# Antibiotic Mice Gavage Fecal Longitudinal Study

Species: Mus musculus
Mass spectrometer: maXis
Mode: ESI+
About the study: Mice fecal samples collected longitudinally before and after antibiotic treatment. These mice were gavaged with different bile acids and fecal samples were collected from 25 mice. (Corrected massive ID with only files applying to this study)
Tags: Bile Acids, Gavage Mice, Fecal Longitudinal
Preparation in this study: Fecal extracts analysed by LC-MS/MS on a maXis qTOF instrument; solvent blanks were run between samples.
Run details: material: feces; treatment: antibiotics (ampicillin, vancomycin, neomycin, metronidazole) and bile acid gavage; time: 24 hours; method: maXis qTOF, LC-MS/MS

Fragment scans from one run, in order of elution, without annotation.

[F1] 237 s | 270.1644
| m/z | rel. int. |
|---|---|
| 84.0809 | 18 |
| 91.0553 | 13 |
| 92.0536 | 4 |
| 103.0522 | 4 |
| 107.0465 | 6 |
| 112.0718 | 8 |
| 112.1139 | 21 |
| 118.0355 | 4 |
| 119.0497 | 22 |
| 120.0515 | 9 |
| 124.0874 | 4 |
| 129.1429 | 5 |
| 130.0517 | 4 |
| 132.0555 | 4 |
| 135.0807 | 5 |
| 146.0319 | 5 |
| 147.0427 | 100 |
| 147.1923 | 5 |
| 148.0475 | 16 |
| 149.0493 | 4 |
| 150.0654 | 20 |
| 155.1163 | 27 |
| 156.1013 | 6 |
| 159.0102 | 4 |
| 163.0750 | 19 |
| 165.0899 | 4 |
| 191.0689 | 60 |
| 192.0706 | 12 |
| 195.0768 | 5 |
| 204.1018 | 7 |
| 210.1711 | 5 |
| 212.1730 | 5 |
| 215.0567 | 4 |
| 228.0393 | 6 |
| 229.0418 | 4 |
| 248.1273 | 8 |

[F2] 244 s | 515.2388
| m/z | rel. int. |
|---|---|
| 117.0359 | 3 |
| 120.0791 | 3 |
| 126.0219 | 5 |
| 145.0275 | 31 |
| 146.0602 | 5 |
| 147.0764 | 3 |
| 149.0608 | 6 |
| 162.0543 | 13 |
| 165.0967 | 3 |
| 177.0533 | 100 |
| 178.0566 | 8 |
| 205.0815 | 4 |
| 229.1565 | 5 |
| 258.1589 | 3 |
| 271.0620 | 13 |
| 304.1447 | 5 |
| 321.1789 | 8 |
| 335.2332 | 5 |
| 339.1920 | 4 |
| 340.1928 | 3 |

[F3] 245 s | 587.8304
| m/z | rel. int. |
|---|---|
| 120.0837 | 15 |
| 142.1238 | 5 |
| 147.0434 | 6 |
| 147.1145 | 18 |
| 166.0491 | 56 |
| 167.0245 | 5 |
| 177.0545 | 9 |
| 179.0473 | 5 |
| 182.0774 | 6 |
| 187.1440 | 100 |
| 188.0887 | 11 |
| 188.1459 | 13 |
| 190.0483 | 5 |
| 213.1250 | 8 |
| 215.1395 | 30 |
| 228.1284 | 7 |
| 229.1510 | 6 |
| 260.1998 | 7 |
| 261.1156 | 6 |
| 263.1392 | 23 |
| 301.1707 | 15 |
| 323.1571 | 7 |
| 327.1911 | 5 |
| 329.1708 | 38 |
| 330.1806 | 6 |
| 341.1893 | 5 |
| 344.1198 | 8 |
| 362.2069 | 5 |
| 373.2840 | 7 |
| 471.2830 | 5 |
| 504.3223 | 5 |
| 541.2687 | 7 |
| 542.2715 | 8 |
| 585.2926 | 46 |
| 586.0551 | 6 |
| 586.2869 | 19 |

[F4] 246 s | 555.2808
| m/z | rel. int. |
|---|---|
| 116.0685 | 4 |
| 128.0499 | 5 |
| 136.0383 | 100 |
| 137.0373 | 3 |
| 137.0697 | 3 |
| 145.0328 | 3 |
| 146.0587 | 10 |
| 147.0400 | 11 |
| 153.0985 | 3 |
| 157.1342 | 5 |
| 159.1151 | 5 |
| 182.1234 | 3 |
| 191.0866 | 3 |
| 192.0658 | 6 |
| 204.1006 | 5 |
| 213.1245 | 4 |
| 215.1415 | 5 |
| 221.1264 | 9 |
| 227.1215 | 4 |
| 232.0470 | 3 |
| 249.1158 | 4 |
| 259.0746 | 3 |
| 261.1552 | 3 |
| 265.1568 | 18 |
| 266.1573 | 4 |
| 267.1683 | 8 |
| 279.2035 | 5 |
| 283.1429 | 4 |
| 320.1859 | 4 |
| 335.0495 | 3 |
| 369.1894 | 5 |
| 412.2198 | 5 |
| 458.2373 | 4 |
| 511.2490 | 7 |
| 513.2473 | 3 |
| 555.2888 | 14 |

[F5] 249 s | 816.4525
| m/z | rel. int. |
|---|---|
| 120.0761 | 7 |
| 127.0384 | 5 |
| 136.0755 | 10 |
| 145.0285 | 6 |
| 147.0394 | 5 |
| 162.0522 | 10 |
| 169.1368 | 17 |
| 174.0567 | 7 |
| 177.0576 | 29 |
| 190.0475 | 10 |
| 191.0560 | 7 |
| 192.0650 | 6 |
| 197.1292 | 17 |
| 207.0662 | 17 |
| 208.0647 | 10 |
| 229.1541 | 100 |
| 230.1568 | 30 |
| 243.1229 | 7 |
| 245.1653 | 8 |
| 265.0981 | 5 |
| 293.1141 | 36 |
| 296.1927 | 12 |
| 331.0796 | 10 |
| 332.0889 | 6 |
| 347.1669 | 7 |
| 392.1784 | 13 |
| 393.1871 | 6 |
| 425.2740 | 24 |
| 426.2773 | 8 |
| 462.2661 | 9 |
| 489.2344 | 21 |
| 588.2670 | 8 |
| 588.3042 | 10 |
| 589.3293 | 6 |
| 590.3125 | 5 |
| 816.4468 | 7 |

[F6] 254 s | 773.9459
| m/z | rel. int. |
|---|---|
| 126.0242 | 6 |
| 337.2537 | 4 |
| 338.2579 | 4 |
| 462.2688 | 33 |
| 463.2772 | 8 |
| 464.2674 | 3 |
| 480.2773 | 100 |
| 481.2797 | 27 |
| 482.2726 | 8 |
| 498.2353 | 6 |
| 498.2905 | 27 |
| 499.2954 | 8 |
| 500.2881 | 6 |
| 516.3002 | 9 |

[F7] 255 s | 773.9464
| m/z | rel. int. |
|---|---|
| 126.0209 | 7 |
| 174.0553 | 3 |
| 207.0678 | 3 |
| 208.0593 | 4 |
| 215.1417 | 5 |
| 247.1263 | 3 |
| 311.0518 | 3 |
| 337.2577 | 4 |
| 355.2641 | 5 |
| 373.2694 | 3 |
| 462.2693 | 21 |
| 464.2790 | 3 |
| 480.2762 | 100 |
| 481.2772 | 34 |
| 482.2707 | 10 |
| 483.2854 | 3 |
| 498.2843 | 24 |
| 499.2912 | 5 |
| 500.2903 | 7 |
| 516.2972 | 12 |
| 771.3594 | 4 |

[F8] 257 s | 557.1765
| m/z | rel. int. |
|---|---|
| 97.0298 | 5 |
| 99.0815 | 7 |
| 110.0708 | 9 |
| 116.0673 | 8 |
| 120.0769 | 5 |
| 126.0218 | 4 |
| 135.0880 | 4 |
| 136.0404 | 28 |
| 137.0428 | 5 |
| 146.0598 | 100 |
| 147.0681 | 8 |
| 152.0692 | 6 |
| 158.0810 | 4 |
| 162.0559 | 16 |
| 167.0697 | 5 |
| 173.0268 | 6 |
| 174.0567 | 14 |
| 175.0563 | 6 |
| 175.1184 | 8 |
| 177.0513 | 11 |
| 184.0693 | 5 |
| 185.1341 | 4 |
| 190.0527 | 12 |
| 192.0632 | 6 |
| 192.1111 | 5 |
| 208.0576 | 6 |
| 222.0744 | 8 |
| 223.0776 | 8 |
| 237.1453 | 4 |
| 265.1508 | 8 |
| 268.1620 | 5 |
| 319.2401 | 5 |
| 337.2520 | 4 |
| 536.2448 | 7 |
| 554.2442 | 6 |
| 555.2599 | 6 |

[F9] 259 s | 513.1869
| m/z | rel. int. |
|---|---|
| 126.0220 | 22 |
| 145.0279 | 24 |
| 159.1142 | 4 |
| 177.0545 | 100 |
| 178.0601 | 16 |
| 185.1351 | 4 |
| 199.1485 | 5 |
| 208.0639 | 9 |
| 209.1331 | 3 |
| 211.1454 | 4 |
| 213.1607 | 6 |
| 227.1440 | 7 |
| 227.1788 | 6 |
| 241.1976 | 3 |
| 293.2223 | 3 |
| 319.2401 | 7 |
| 337.2529 | 19 |
| 462.2680 | 11 |

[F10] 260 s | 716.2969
| m/z | rel. int. |
|---|---|
| 120.0821 | 10 |
| 130.0857 | 8 |
| 161.0551 | 7 |
| 162.0473 | 6 |
| 177.0586 | 22 |
| 182.0754 | 7 |
| 188.0413 | 6 |
| 191.0478 | 9 |
| 191.0727 | 9 |
| 207.0657 | 11 |
| 208.0635 | 12 |
| 213.1529 | 6 |
| 218.0869 | 6 |
| 219.0358 | 10 |
| 229.1217 | 12 |
| 230.0492 | 7 |
| 241.1253 | 6 |
| 255.1065 | 6 |
| 261.1585 | 8 |
| 263.1420 | 20 |
| 271.1505 | 8 |
| 309.0718 | 7 |
| 337.0605 | 7 |
| 338.2584 | 6 |
| 339.1595 | 6 |
| 339.2080 | 7 |
| 344.0972 | 8 |
| 381.1800 | 6 |
| 451.1457 | 8 |
| 462.2696 | 8 |
| 520.2425 | 6 |
| 536.2316 | 8 |
| 538.2871 | 11 |
| 554.2420 | 18 |
| 714.4109 | 8 |
| 716.2939 | 100 |

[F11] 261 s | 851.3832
| m/z | rel. int. |
|---|---|
| 147.0453 | 9 |
| 177.0545 | 100 |
| 178.0596 | 12 |
| 179.0581 | 4 |
| 235.1438 | 35 |
| 236.1488 | 6 |
| 248.1326 | 4 |
| 261.1228 | 5 |
| 265.1539 | 80 |
| 266.1561 | 19 |
| 291.1365 | 10 |
| 411.1906 | 48 |
| 412.1909 | 18 |
| 441.2022 | 61 |
| 442.2044 | 16 |

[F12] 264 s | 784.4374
| m/z | rel. int. |
|---|---|
| 116.0725 | 7 |
| 120.0822 | 6 |
| 145.0525 | 12 |
| 146.0504 | 6 |
| 159.0907 | 6 |
| 165.0833 | 6 |
| 178.0623 | 7 |
| 181.0547 | 6 |
| 190.0502 | 10 |
| 202.0921 | 5 |
| 208.0629 | 14 |
| 215.0779 | 12 |
| 215.1374 | 100 |
| 216.1427 | 10 |
| 229.1333 | 6 |
| 244.1267 | 7 |
| 247.1435 | 6 |
| 278.1966 | 5 |
| 328.1671 | 6 |
| 328.2234 | 15 |
| 334.0971 | 9 |
| 336.1147 | 7 |
| 352.1040 | 8 |
| 408.1654 | 6 |
| 441.1953 | 21 |
| 455.2986 | 6 |
| 464.1302 | 5 |
| 480.2803 | 7 |
| 498.3042 | 6 |
| 513.2681 | 7 |
| 549.2894 | 5 |
| 562.2987 | 6 |
| 659.3531 | 8 |
| 666.2901 | 5 |
| 668.2522 | 7 |
| 725.2695 | 6 |

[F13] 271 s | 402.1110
| m/z | rel. int. |
|---|---|
| 84.0468 | 8 |
| 85.0252 | 5 |
| 91.9648 | 5 |
| 103.0522 | 5 |
| 109.0980 | 4 |
| 110.0669 | 5 |
| 112.0889 | 5 |
| 120.0783 | 6 |
| 121.1031 | 5 |
| 128.0492 | 5 |
| 130.0502 | 6 |
| 135.0815 | 5 |
| 145.0290 | 8 |
| 150.1329 | 4 |
| 154.9545 | 4 |
| 156.0455 | 4 |
| 158.0830 | 4 |
| 166.0687 | 8 |
| 173.1259 | 4 |
| 182.0547 | 12 |
| 185.0838 | 4 |
| 189.1595 | 6 |
| 195.0647 | 7 |
| 198.1544 | 4 |
| 212.0813 | 5 |
| 228.0128 | 6 |
| 228.0480 | 100 |
| 229.0508 | 21 |
| 230.0442 | 6 |
| 231.1693 | 5 |
| 250.0397 | 6 |
| 253.1678 | 5 |
| 273.0694 | 6 |
| 275.0569 | 5 |
| 298.1900 | 5 |
| 371.9749 | 5 |

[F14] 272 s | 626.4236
| m/z | rel. int. |
|---|---|
| 101.9891 | 4 |
| 145.0992 | 5 |
| 162.0545 | 4 |
| 165.1230 | 4 |
| 167.0812 | 4 |
| 177.0526 | 12 |
| 199.1459 | 4 |
| 209.0824 | 5 |
| 213.1293 | 4 |
| 216.1323 | 17 |
| 217.1306 | 4 |
| 225.1507 | 4 |
| 229.1205 | 4 |
| 234.0707 | 4 |
| 284.1020 | 4 |
| 291.9415 | 9 |
| 298.1998 | 5 |
| 298.2203 | 6 |
| 301.2111 | 4 |
| 329.2232 | 4 |
| 331.9564 | 6 |
| 476.9755 | 4 |
| 477.9922 | 5 |
| 478.9946 | 5 |
| 484.2500 | 4 |
| 513.3477 | 4 |
| 539.9959 | 6 |
| 541.0115 | 6 |
| 542.0137 | 6 |
| 559.0336 | 5 |
| 608.4122 | 6 |
| 608.4561 | 4 |
| 622.0356 | 6 |
| 623.0345 | 100 |
| 624.0384 | 31 |
| 626.4252 | 12 |

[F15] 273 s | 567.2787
| m/z | rel. int. |
|---|---|
| 91.0543 | 3 |
| 101.0624 | 3 |
| 120.0798 | 4 |
| 147.1138 | 3 |
| 149.1340 | 4 |
| 150.0579 | 5 |
| 162.0552 | 15 |
| 163.0541 | 5 |
| 164.0486 | 4 |
| 177.0560 | 7 |
| 177.1268 | 5 |
| 178.1371 | 4 |
| 183.1541 | 3 |
| 190.0514 | 5 |
| 192.0631 | 15 |
| 195.1434 | 5 |
| 197.1113 | 10 |
| 205.1339 | 4 |
| 241.1599 | 4 |
| 259.1091 | 42 |
| 259.1587 | 3 |
| 260.1126 | 5 |
| 261.1241 | 100 |
| 262.1271 | 24 |
| 263.1306 | 3 |
| 277.1590 | 8 |
| 289.1345 | 3 |
| 299.1048 | 3 |
| 305.1469 | 3 |
| 310.1925 | 3 |
| 321.1633 | 3 |
| 325.1041 | 3 |
| 329.1934 | 5 |
| 339.1934 | 3 |
| 565.3848 | 5 |

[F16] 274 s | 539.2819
| m/z | rel. int. |
|---|---|
| 88.0368 | 6 |
| 116.0717 | 11 |
| 145.0983 | 6 |
| 148.0043 | 100 |
| 149.0077 | 12 |
| 151.1164 | 7 |
| 161.0947 | 7 |
| 177.0534 | 19 |
| 178.0956 | 6 |
| 185.1220 | 6 |
| 213.1234 | 9 |
| 216.1882 | 7 |
| 222.1256 | 6 |
| 223.1625 | 6 |
| 229.1652 | 8 |
| 248.1742 | 7 |
| 253.1617 | 7 |
| 289.1989 | 8 |
| 319.0996 | 7 |
| 319.2381 | 6 |
| 321.2388 | 8 |
| 337.2585 | 7 |
| 347.2224 | 8 |
| 359.2428 | 14 |
| 360.2372 | 14 |
| 377.2489 | 7 |
| 395.2562 | 46 |
| 396.2639 | 11 |
| 413.2685 | 29 |
| 414.2618 | 8 |
| 484.2530 | 56 |
| 485.2535 | 23 |
| 502.2557 | 27 |
| 503.2697 | 19 |
| 520.2712 | 16 |
| 521.2773 | 11 |

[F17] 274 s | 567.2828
| m/z | rel. int. |
|---|---|
| 97.0649 | 3 |
| 107.0538 | 5 |
| 116.0701 | 3 |
| 120.0816 | 9 |
| 144.1014 | 6 |
| 147.0419 | 5 |
| 149.1320 | 8 |
| 162.0548 | 12 |
| 162.1304 | 3 |
| 165.0659 | 4 |
| 175.0417 | 4 |
| 177.0513 | 5 |
| 177.1253 | 5 |
| 183.1486 | 4 |
| 184.1040 | 3 |
| 187.1128 | 5 |
| 192.0385 | 4 |
| 192.0668 | 13 |
| 194.1237 | 4 |
| 197.1072 | 29 |
| 207.0700 | 6 |
| 208.0601 | 4 |
| 233.1252 | 5 |
| 250.0753 | 3 |
| 259.1063 | 35 |
| 261.0774 | 4 |
| 261.1235 | 100 |
| 262.1263 | 15 |
| 263.1330 | 7 |
| 277.1430 | 6 |
| 310.1945 | 10 |
| 311.1331 | 3 |
| 338.1930 | 5 |
| 353.2407 | 4 |
| 424.2687 | 4 |
| 565.3507 | 3 |

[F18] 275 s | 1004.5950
| m/z | rel. int. |
|---|---|
| 144.0357 | 6 |
| 174.0511 | 6 |
| 190.0501 | 14 |
| 192.0715 | 6 |
| 205.0998 | 5 |
| 207.0674 | 17 |
| 208.0576 | 5 |
| 209.0927 | 5 |
| 219.1118 | 5 |
| 229.1579 | 30 |
| 245.0809 | 5 |
| 249.1135 | 6 |
| 261.1219 | 7 |
| 261.1600 | 27 |
| 262.1613 | 7 |
| 269.1597 | 5 |
| 292.0705 | 5 |
| 316.0820 | 13 |
| 336.1029 | 6 |
| 352.1080 | 6 |
| 374.1974 | 10 |
| 374.2415 | 61 |
| 375.2464 | 14 |
| 462.2669 | 15 |
| 463.2820 | 7 |
| 464.2478 | 5 |
| 480.2773 | 8 |
| 481.2769 | 9 |
| 483.2754 | 6 |
| 487.2586 | 8 |
| 489.3058 | 100 |
| 490.3042 | 29 |
| 491.3094 | 9 |
| 492.3251 | 6 |
| 498.2950 | 10 |
| 538.2874 | 11 |

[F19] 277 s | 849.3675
| m/z | rel. int. |
|---|---|
| 146.0583 | 8 |
| 147.0444 | 41 |
| 177.0552 | 100 |
| 178.0566 | 18 |
| 218.1231 | 7 |
| 233.1671 | 4 |
| 235.1353 | 7 |
| 261.1585 | 5 |
| 265.1646 | 5 |
| 291.0703 | 6 |
| 323.0239 | 4 |
| 323.0930 | 44 |
| 324.0904 | 8 |
| 326.2335 | 6 |
| 334.0953 | 4 |
| 341.1133 | 6 |
| 352.1060 | 5 |
| 411.1900 | 27 |
| 412.1926 | 7 |
| 422.1776 | 4 |
| 437.1746 | 5 |
| 439.1107 | 5 |
| 439.1857 | 99 |
| 440.1900 | 15 |
| 446.2755 | 5 |
| 465.1662 | 3 |
| 480.2513 | 4 |
| 557.2213 | 10 |
| 559.2314 | 4 |
| 585.2294 | 48 |
| 586.2313 | 11 |
| 587.2321 | 6 |
| 615.2338 | 42 |
| 616.2448 | 21 |
| 673.3270 | 5 |
| 849.3686 | 12 |

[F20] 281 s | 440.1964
| m/z | rel. int. |
|---|---|
| 145.0301 | 18 |
| 146.0277 | 4 |
| 177.0543 | 100 |
| 178.0571 | 6 |
| 183.1153 | 3 |
| 265.1568 | 14 |
| 310.1747 | 3 |
| 319.1939 | 9 |
| 422.1589 | 5 |
| 440.1899 | 6 |

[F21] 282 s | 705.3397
| m/z | rel. int. |
|---|---|
| 84.0786 | 5 |
| 86.0981 | 5 |
| 116.0706 | 9 |
| 126.0229 | 7 |
| 136.0766 | 12 |
| 162.0553 | 40 |
| 165.0902 | 7 |
| 166.1035 | 5 |
| 175.1137 | 5 |
| 177.0556 | 7 |
| 177.1273 | 6 |
| 190.0495 | 36 |
| 191.0461 | 7 |
| 195.0725 | 7 |
| 197.0935 | 8 |
| 207.0671 | 9 |
| 208.0597 | 100 |
| 209.0631 | 15 |
| 227.0914 | 5 |
| 262.0681 | 5 |
| 263.1403 | 7 |
| 266.1518 | 5 |
| 319.2362 | 6 |
| 328.1503 | 6 |
| 331.0684 | 8 |
| 333.0939 | 7 |
| 337.2510 | 10 |
| 338.2528 | 6 |
| 340.1566 | 6 |
| 344.1251 | 5 |
| 362.2002 | 8 |
| 387.0739 | 6 |
| 462.2689 | 13 |
| 463.2645 | 8 |
| 481.2848 | 7 |
| 498.2908 | 5 |

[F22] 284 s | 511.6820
| m/z | rel. int. |
|---|---|
| 106.0648 | 15 |
| 109.1041 | 12 |
| 113.0674 | 12 |
| 116.0663 | 9 |
| 127.1192 | 10 |
| 134.0276 | 15 |
| 160.0430 | 100 |
| 163.0462 | 10 |
| 177.0523 | 44 |
| 184.0725 | 56 |
| 190.1014 | 9 |
| 191.0844 | 19 |
| 201.0659 | 14 |
| 203.1042 | 20 |
| 205.1129 | 9 |
| 213.0648 | 16 |
| 221.1128 | 13 |
| 226.1177 | 9 |
| 231.1458 | 9 |
| 259.0739 | 8 |
| 261.1629 | 11 |
| 267.0733 | 8 |
| 269.1478 | 10 |
| 296.2031 | 9 |
| 313.1940 | 8 |
| 320.2526 | 9 |
| 321.1663 | 9 |
| 324.1344 | 9 |
| 324.1599 | 13 |
| 333.0632 | 9 |
| 333.0892 | 14 |
| 333.2103 | 17 |
| 381.1688 | 9 |
| 397.3048 | 10 |
| 424.2399 | 10 |
| 509.3239 | 9 |

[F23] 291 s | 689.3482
| m/z | rel. int. |
|---|---|
| 112.1151 | 7 |
| 119.0877 | 7 |
| 120.0786 | 10 |
| 126.0105 | 10 |
| 126.0267 | 16 |
| 146.0584 | 43 |
| 148.0418 | 13 |
| 173.1196 | 8 |
| 174.0546 | 33 |
| 175.0945 | 7 |
| 177.0549 | 8 |
| 181.1073 | 11 |
| 184.0733 | 26 |
| 192.0670 | 100 |
| 193.0699 | 38 |
| 199.0844 | 10 |
| 213.1260 | 8 |
| 219.1134 | 11 |
| 233.1427 | 8 |
| 257.1294 | 7 |
| 258.1003 | 8 |
| 263.1404 | 7 |
| 264.1431 | 7 |
| 295.0898 | 8 |
| 337.2527 | 11 |
| 341.1000 | 7 |
| 355.2562 | 14 |
| 356.2159 | 7 |
| 356.2678 | 7 |
| 379.1550 | 9 |
| 400.2471 | 13 |
| 462.2747 | 18 |
| 466.2457 | 7 |
| 480.2850 | 35 |
| 512.3388 | 9 |
| 553.2490 | 7 |

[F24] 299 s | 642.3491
| m/z | rel. int. |
|---|---|
| 85.0311 | 5 |
| 95.0854 | 5 |
| 123.0459 | 6 |
| 144.1001 | 5 |
| 145.0291 | 6 |
| 149.0945 | 4 |
| 163.0731 | 4 |
| 173.1291 | 4 |
| 177.0543 | 7 |
| 189.1626 | 4 |
| 233.1619 | 3 |
| 263.1293 | 4 |
| 277.2145 | 4 |
| 305.2083 | 38 |
| 306.2161 | 12 |
| 323.1935 | 4 |
| 343.2300 | 3 |
| 407.2455 | 19 |
| 408.2578 | 3 |
| 466.2506 | 5 |
| 466.3153 | 100 |
| 467.3145 | 30 |
| 468.3243 | 7 |
| 642.3418 | 15 |

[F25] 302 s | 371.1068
| m/z | rel. int. |
|---|---|
| 86.0960 | 4 |
| 107.0833 | 6 |
| 110.0691 | 4 |
| 116.0732 | 5 |
| 146.1074 | 3 |
| 147.1163 | 3 |
| 153.0621 | 3 |
| 163.0562 | 3 |
| 166.1005 | 3 |
| 171.0841 | 4 |
| 172.1205 | 3 |
| 182.0610 | 10 |
| 189.0488 | 5 |
| 194.0160 | 3 |
| 194.0625 | 8 |
| 200.0552 | 5 |
| 201.0960 | 4 |
| 204.0700 | 3 |
| 213.0254 | 5 |
| 216.1175 | 4 |
| 217.1953 | 3 |
| 228.0477 | 100 |
| 229.0544 | 13 |
| 230.0525 | 6 |
| 263.1217 | 3 |
| 265.9537 | 5 |
| 278.1653 | 3 |
| 293.1373 | 3 |
| 305.2067 | 4 |
| 327.3110 | 3 |
| 355.0922 | 4 |

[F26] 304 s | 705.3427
| m/z | rel. int. |
|---|---|
| 120.0794 | 7 |
| 126.0183 | 5 |
| 148.0024 | 15 |
| 151.0753 | 7 |
| 160.0415 | 9 |
| 162.0524 | 18 |
| 177.0560 | 5 |
| 186.1374 | 5 |
| 187.1515 | 5 |
| 190.0492 | 14 |
| 208.0596 | 59 |
| 209.0655 | 5 |
| 209.1310 | 9 |
| 215.1353 | 14 |
| 217.0780 | 5 |
| 227.1394 | 14 |
| 227.1843 | 5 |
| 228.0483 | 8 |
| 263.1374 | 7 |
| 276.1433 | 8 |
| 319.2425 | 17 |
| 320.2426 | 7 |
| 327.1178 | 6 |
| 337.2526 | 42 |
| 338.2507 | 11 |
| 352.1585 | 5 |
| 380.1837 | 5 |
| 413.2645 | 12 |
| 462.2640 | 100 |
| 463.2664 | 22 |
| 464.2676 | 5 |
| 480.2691 | 7 |
| 509.2767 | 5 |
| 530.2469 | 18 |
| 531.2601 | 8 |
| 687.3339 | 6 |

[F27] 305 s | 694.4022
| m/z | rel. int. |
|---|---|
| 101.0691 | 6 |
| 104.0512 | 6 |
| 134.0798 | 6 |
| 177.0547 | 11 |
| 185.0887 | 17 |
| 190.0513 | 6 |
| 194.0891 | 6 |
| 199.1490 | 10 |
| 207.0687 | 8 |
| 210.0957 | 6 |
| 211.1443 | 7 |
| 213.1292 | 7 |
| 215.1387 | 100 |
| 216.1396 | 21 |
| 230.1376 | 9 |
| 241.1254 | 6 |
| 263.1414 | 7 |
| 285.1212 | 6 |
| 302.1753 | 47 |
| 308.2235 | 6 |
| 324.0673 | 6 |
| 360.2706 | 7 |
| 362.2052 | 5 |
| 369.2816 | 5 |
| 376.1519 | 7 |
| 436.1758 | 6 |
| 480.2708 | 7 |
| 481.2752 | 6 |
| 514.3092 | 6 |
| 557.3398 | 8 |
| 599.3430 | 7 |
| 616.3780 | 7 |
| 677.3361 | 7 |
| 692.3315 | 6 |
| 692.7276 | 6 |
| 694.4073 | 6 |

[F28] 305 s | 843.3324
| m/z | rel. int. |
|---|---|
| 76.0956 | 6 |
| 119.0841 | 6 |
| 120.0825 | 6 |
| 126.0187 | 6 |
| 177.0558 | 100 |
| 178.0635 | 17 |
| 179.0591 | 6 |
| 187.1157 | 5 |
| 191.1478 | 6 |
| 196.0804 | 6 |
| 213.0528 | 6 |
| 215.1284 | 6 |
| 228.1880 | 5 |
| 249.1397 | 6 |
| 251.1048 | 5 |
| 253.1020 | 6 |
| 265.1537 | 8 |
| 266.1556 | 5 |
| 277.2176 | 6 |
| 283.0621 | 6 |
| 283.1312 | 9 |
| 283.1843 | 6 |
| 291.0643 | 5 |
| 293.2113 | 9 |
| 325.0957 | 5 |
| 335.0934 | 10 |
| 336.0888 | 8 |
| 337.1715 | 6 |
| 346.2032 | 6 |
| 356.2323 | 6 |
| 367.1201 | 25 |
| 369.1178 | 10 |
| 440.1888 | 6 |
| 449.1096 | 5 |
| 488.1607 | 5 |
| 583.2631 | 6 |

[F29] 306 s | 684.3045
| m/z | rel. int. |
|---|---|
| 126.0209 | 29 |
| 141.0120 | 7 |
| 147.1148 | 7 |
| 149.1289 | 6 |
| 151.0731 | 100 |
| 152.0784 | 19 |
| 160.0404 | 6 |
| 165.0882 | 7 |
| 175.0760 | 12 |
| 175.1129 | 6 |
| 175.1498 | 7 |
| 177.0891 | 10 |
| 177.1239 | 10 |
| 191.1040 | 44 |
| 191.1778 | 5 |
| 192.1091 | 5 |
| 205.1194 | 19 |
| 206.1269 | 5 |
| 208.0576 | 6 |
| 215.1798 | 6 |
| 219.1332 | 5 |
| 222.0779 | 15 |
| 234.0775 | 30 |
| 245.1864 | 6 |
| 247.0925 | 7 |
| 248.0968 | 9 |
| 262.1096 | 8 |
| 290.1436 | 9 |
| 291.0834 | 7 |
| 304.1505 | 5 |
| 327.1067 | 8 |
| 358.2000 | 38 |
| 359.2011 | 6 |
| 365.2522 | 6 |
| 508.2686 | 21 |
| 509.2698 | 7 |

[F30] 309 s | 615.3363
| m/z | rel. int. |
|---|---|
| 117.0333 | 3 |
| 133.0975 | 5 |
| 141.0221 | 6 |
| 145.0296 | 28 |
| 151.0728 | 3 |
| 165.0917 | 10 |
| 177.0535 | 100 |
| 178.0542 | 10 |
| 179.0587 | 5 |
| 206.1162 | 4 |
| 229.1532 | 5 |
| 230.1632 | 3 |
| 246.1107 | 28 |
| 247.1179 | 6 |
| 306.1523 | 3 |
| 319.9345 | 3 |
| 328.2040 | 5 |
| 341.1870 | 10 |
| 342.1865 | 10 |
| 359.1923 | 8 |
| 362.2082 | 3 |
| 369.1799 | 6 |
| 370.1831 | 4 |
| 387.1912 | 6 |
| 420.1411 | 15 |
| 421.1480 | 6 |
| 437.1757 | 27 |
| 438.1758 | 7 |

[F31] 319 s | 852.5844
| m/z | rel. int. |
|---|---|
| 359.2350 | 5 |
| 360.2356 | 4 |
| 361.2838 | 49 |
| 362.2891 | 10 |
| 365.3064 | 4 |
| 379.2949 | 100 |
| 380.2979 | 19 |

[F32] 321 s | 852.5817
| m/z | rel. int. |
|---|---|
| 147.0454 | 4 |
| 177.0592 | 4 |
| 207.0644 | 5 |
| 229.1545 | 7 |
| 246.1490 | 5 |
| 344.2548 | 4 |
| 359.2682 | 3 |
| 361.1967 | 3 |
| 361.2859 | 59 |
| 362.2850 | 13 |
| 365.3140 | 9 |
| 379.2950 | 100 |
| 380.2994 | 27 |
| 381.3031 | 6 |
| 496.2842 | 3 |

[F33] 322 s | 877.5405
| m/z | rel. int. |
|---|---|
| 177.0531 | 22 |
| 207.0695 | 3 |
| 214.1136 | 3 |
| 306.1412 | 4 |
| 339.1754 | 3 |
| 361.2822 | 37 |
| 362.2851 | 16 |
| 365.3098 | 5 |
| 369.1230 | 3 |
| 379.2937 | 100 |
| 380.2980 | 23 |
| 381.3048 | 6 |
| 407.2058 | 3 |
| 493.2814 | 3 |
| 496.2872 | 3 |

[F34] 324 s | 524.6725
| m/z | rel. int. |
|---|---|
| 106.0645 | 27 |
| 109.1022 | 9 |
| 114.0374 | 10 |
| 116.0682 | 26 |
| 147.0515 | 8 |
| 160.0420 | 100 |
| 161.0479 | 16 |
| 162.0432 | 13 |
| 165.0857 | 11 |
| 171.0768 | 8 |
| 176.1176 | 8 |
| 177.0522 | 8 |
| 185.0724 | 7 |
| 190.0921 | 7 |
| 191.0860 | 7 |
| 196.0557 | 13 |
| 201.0636 | 13 |
| 208.1067 | 28 |
| 229.2136 | 7 |
| 232.1042 | 9 |
| 259.0683 | 13 |
| 263.1422 | 9 |
| 293.1395 | 18 |
| 315.1710 | 7 |
| 320.2527 | 8 |
| 331.1859 | 6 |
| 333.0872 | 40 |
| 335.0905 | 7 |
| 345.1923 | 7 |
| 346.2116 | 20 |
| 367.3066 | 12 |
| 381.1531 | 9 |
| 407.1445 | 7 |
| 492.2944 | 11 |
| 506.3298 | 13 |
| 507.3383 | 13 |

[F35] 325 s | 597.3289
| m/z | rel. int. |
|---|---|
| 116.0705 | 4 |
| 165.0890 | 6 |
| 173.1366 | 3 |
| 177.1248 | 3 |
| 177.1694 | 3 |
| 182.1001 | 3 |
| 197.0791 | 3 |
| 201.1631 | 4 |
| 205.1552 | 3 |
| 210.0905 | 70 |
| 211.0897 | 12 |
| 228.1001 | 16 |
| 229.0992 | 3 |
| 229.1535 | 4 |
| 230.1175 | 4 |
| 237.1536 | 4 |
| 238.0199 | 4 |
| 238.0850 | 100 |
| 239.0864 | 15 |
| 256.0934 | 30 |
| 257.1004 | 6 |
| 295.1573 | 4 |
| 295.1816 | 4 |
| 323.1730 | 40 |
| 324.1768 | 7 |
| 351.1703 | 15 |
| 352.1798 | 4 |
| 369.1782 | 4 |
| 436.2592 | 4 |

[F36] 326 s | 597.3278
| m/z | rel. int. |
|---|---|
| 116.0709 | 4 |
| 177.0539 | 3 |
| 210.0919 | 60 |
| 211.0905 | 6 |
| 228.1010 | 10 |
| 229.1066 | 6 |
| 230.1148 | 3 |
| 238.0868 | 100 |
| 239.0913 | 27 |
| 255.1120 | 3 |
| 256.0966 | 21 |
| 257.1001 | 3 |
| 323.1744 | 32 |
| 324.1778 | 8 |
| 351.1740 | 10 |
| 352.1800 | 4 |

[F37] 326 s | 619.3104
| m/z | rel. int. |
|---|---|
| 116.0712 | 8 |
| 119.0870 | 6 |
| 175.0725 | 8 |
| 177.0558 | 12 |
| 191.1487 | 9 |
| 216.1033 | 6 |
| 255.1561 | 7 |
| 270.0024 | 10 |
| 289.9538 | 5 |
| 293.2180 | 9 |
| 309.9497 | 7 |
| 331.9525 | 9 |
| 333.9491 | 8 |
| 351.9583 | 14 |
| 363.1657 | 10 |
| 373.9623 | 5 |
| 390.1798 | 7 |
| 391.1734 | 10 |
| 393.9732 | 18 |
| 409.1702 | 6 |
| 413.9694 | 6 |
| 415.9737 | 14 |
| 442.3546 | 13 |
| 455.9918 | 16 |
| 475.9944 | 24 |
| 476.2469 | 12 |
| 477.9889 | 41 |
| 478.9866 | 6 |
| 504.2493 | 8 |
| 522.2521 | 16 |
| 539.9572 | 10 |
| 540.0057 | 100 |
| 541.0135 | 10 |
| 558.0176 | 33 |
| 601.2996 | 6 |
| 619.3102 | 72 |

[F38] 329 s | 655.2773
| m/z | rel. int. |
|---|---|
| 97.0630 | 6 |
| 120.0829 | 5 |
| 123.0781 | 6 |
| 127.0751 | 6 |
| 133.1101 | 6 |
| 136.0748 | 7 |
| 137.0948 | 6 |
| 137.1242 | 6 |
| 142.0320 | 7 |
| 147.0433 | 7 |
| 151.0787 | 18 |
| 165.0895 | 8 |
| 205.1190 | 8 |
| 215.1686 | 6 |
| 217.1167 | 5 |
| 245.1812 | 5 |
| 256.0833 | 5 |
| 285.0817 | 7 |
| 294.2185 | 6 |
| 313.1516 | 5 |
| 319.2245 | 5 |
| 342.1987 | 5 |
| 348.2549 | 6 |
| 365.2417 | 8 |
| 368.2730 | 5 |
| 393.3521 | 7 |
| 454.3310 | 5 |
| 461.2693 | 8 |
| 468.2572 | 6 |
| 499.3214 | 5 |
| 531.2526 | 5 |
| 570.2680 | 6 |
| 635.4037 | 8 |
| 639.3877 | 6 |
| 652.3729 | 7 |
| 655.2791 | 100 |

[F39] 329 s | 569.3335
| m/z | rel. int. |
|---|---|
| 84.0813 | 5 |
| 86.0965 | 6 |
| 116.0737 | 11 |
| 120.0818 | 10 |
| 125.0990 | 8 |
| 126.0580 | 4 |
| 128.1121 | 5 |
| 136.0436 | 5 |
| 136.0744 | 5 |
| 153.0924 | 5 |
| 157.0598 | 5 |
| 159.0289 | 4 |
| 175.0677 | 5 |
| 177.0614 | 7 |
| 179.1044 | 5 |
| 191.1100 | 5 |
| 200.1058 | 100 |
| 201.1111 | 13 |
| 228.1019 | 10 |
| 229.1547 | 12 |
| 242.1367 | 5 |
| 263.1412 | 5 |
| 267.1006 | 5 |
| 288.1961 | 5 |
| 313.1876 | 46 |
| 314.1913 | 11 |
| 326.6710 | 4 |
| 333.1612 | 7 |
| 341.1801 | 12 |
| 373.2050 | 5 |
| 391.2101 | 5 |
| 405.1613 | 6 |
| 427.2706 | 5 |
| 458.2292 | 5 |
| 499.9532 | 5 |
| 567.3831 | 5 |

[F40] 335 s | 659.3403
| m/z | rel. int. |
|---|---|
| 120.0795 | 12 |
| 122.0331 | 7 |
| 136.0843 | 8 |
| 151.0410 | 6 |
| 156.0843 | 6 |
| 165.0933 | 12 |
| 177.0591 | 11 |
| 179.0665 | 7 |
| 192.1127 | 8 |
| 199.1874 | 6 |
| 203.0404 | 7 |
| 203.1849 | 7 |
| 217.0274 | 13 |
| 229.1219 | 6 |
| 235.1392 | 6 |
| 235.9258 | 7 |
| 255.1395 | 6 |
| 277.2312 | 8 |
| 330.1677 | 8 |
| 333.2092 | 7 |
| 349.1937 | 6 |
| 351.1823 | 6 |
| 410.3132 | 10 |
| 430.2843 | 6 |
| 465.2893 | 12 |
| 481.2913 | 27 |
| 483.3077 | 100 |
| 484.2307 | 7 |
| 484.3173 | 25 |
| 485.3254 | 7 |
| 487.3495 | 6 |
| 568.3644 | 7 |
| 656.2514 | 7 |
| 657.3201 | 8 |
| 657.3807 | 6 |
| 657.4152 | 6 |
